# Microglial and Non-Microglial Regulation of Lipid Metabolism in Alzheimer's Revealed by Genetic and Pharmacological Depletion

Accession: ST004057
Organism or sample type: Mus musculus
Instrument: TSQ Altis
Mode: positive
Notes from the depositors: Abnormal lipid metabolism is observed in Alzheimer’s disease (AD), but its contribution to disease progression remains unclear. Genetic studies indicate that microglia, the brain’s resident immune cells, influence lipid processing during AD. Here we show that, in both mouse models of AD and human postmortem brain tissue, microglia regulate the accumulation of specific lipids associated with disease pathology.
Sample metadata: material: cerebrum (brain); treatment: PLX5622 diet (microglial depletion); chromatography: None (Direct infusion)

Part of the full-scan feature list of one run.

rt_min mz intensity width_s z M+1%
12.33 685.5 3.9e5 17 - -
12.33 911.1 2.8e5 16 - -
12.33 625.7 2.6e5 7 - -
12.33 985.1 2.6e5 16 - -
12.34 748.7 1.1e6 14 - -
12.34 942.3 3.0e5 20 - -
12.36 751.2 3.9e5 8 - -
12.36 689.8 3.3e5 9 - -
12.36 671.3 3.2e5 13 - -
12.36 986.0 2.9e5 35 - -
12.36 994.7 2.7e5 24 - -
12.36 990.3 2.5e5 14 - -
12.38 992.7 2.7e5 44 - -
12.38 892.1 2.6e5 9 - -
12.38 851.4 2.6e5 15 - -
12.38 567.7 2.5e5 6 - -
12.39 898.3 3.5e5 8 - -
12.39 615.1 3.1e5 16 - -
12.39 904.7 3.0e5 20 - -
12.39 928.5 2.9e5 42 - -
12.39 997.6 2.7e5 14 - -
12.41 902.8 3.7e5 24 - -
12.41 566.5 3.1e5 14 - -
12.41 957.5 2.8e5 12 - -
12.43 953.0 3.1e5 15 - -
12.43 882.0 3.0e5 20 - -
12.43 937.7 2.8e5 165 - -
12.43 523.4 2.6e5 44 - -
12.44 593.4 4.4e5 15 - -
12.44 868.3 3.7e5 15 - -
12.44 677.6 3.6e5 17 - -
12.44 884.8 3.5e5 16 - -
12.44 907.8 3.3e5 7 1 60
12.44 923.2 2.9e5 26 - -
12.44 893.4 2.9e5 21 - -
12.44 976.8 2.8e5 14 - -
12.44 921.3 2.6e5 15 - -
12.46 857.8 3.5e5 11 - -
12.48 657.3 3.5e5 11 - -
12.48 868.0 2.9e5 17 - -
12.48 984.0 2.6e5 35 - -
12.49 865.2 3.1e5 7 - -
12.49 579.7 3.1e5 14 - -
12.49 957.9 2.8e5 25 - -
12.49 979.7 2.6e5 32 - -
12.49 940.0 2.5e5 13 - -
12.51 599.0 4.6e5 10 - -
12.51 941.8 2.9e5 35 - -
12.53 865.7 3.8e5 36 - -
12.53 677.3 3.6e5 24 - -
12.53 969.7 3.4e5 22 - -
12.53 609.3 3.0e5 23 - -
12.53 958.5 2.7e5 15 - -
12.53 943.4 2.6e5 9 - -
12.54 904.4 3.1e5 20 - -
12.54 923.7 2.9e5 27 - -
12.54 994.9 2.7e5 20 - -
12.54 987.1 2.7e5 9 - -
12.56 728.4 3.5e5 21 - -
12.56 893.7 3.2e5 13 - -
12.56 648.2 3.1e5 11 - -
12.56 953.9 2.6e5 11 - -
12.58 778.9 5.9e5 13 - -
12.58 828.9 3.9e5 14 - -
12.58 880.3 3.0e5 19 - -
12.58 876.0 2.9e5 11 1 81
12.58 949.8 2.8e5 17 - -
12.59 727.9 4.6e5 15 - -
12.59 566.6 3.0e5 13 - -
12.59 906.1 2.7e5 29 - -
12.59 720.2 2.7e5 7 - -
12.61 929.3 3.3e5 29 - -
12.61 972.8 3.2e5 40 - -
12.61 983.1 2.6e5 32 - -
12.63 687.9 4.2e5 8 - -
12.63 589.2 3.9e5 5 - -
12.63 953.5 2.7e5 52 - -
12.63 604.0 2.6e5 11 - -
12.63 926.1 2.6e5 12 - -
12.63 981.1 2.6e5 11 - -
12.63 537.8 2.5e5 7 - -
12.64 601.7 4.5e5 17 - -
12.64 924.4 3.0e5 18 - -
12.64 994.2 2.8e5 20 - -
12.64 981.8 2.6e5 9 - -
12.66 968.3 2.8e5 22 - -
12.66 909.9 2.7e5 53 1 83
12.68 654.4 3.8e5 16 - -
12.68 667.5 3.7e5 36 - -
12.68 972.0 3.0e5 15 - -
12.69 593.2 4.1e5 39 - -
12.69 719.1 3.7e5 6 - -
12.69 965.7 2.9e5 28 - -
12.69 907.9 2.6e5 12 - -
12.71 866.1 3.3e5 11 - -
12.71 892.2 3.0e5 18 - -
12.71 672.4 2.8e5 25 - -
12.71 943.4 2.7e5 5 - -
12.73 643.3 3.4e5 8 - -
12.73 690.1 3.0e5 13 - -
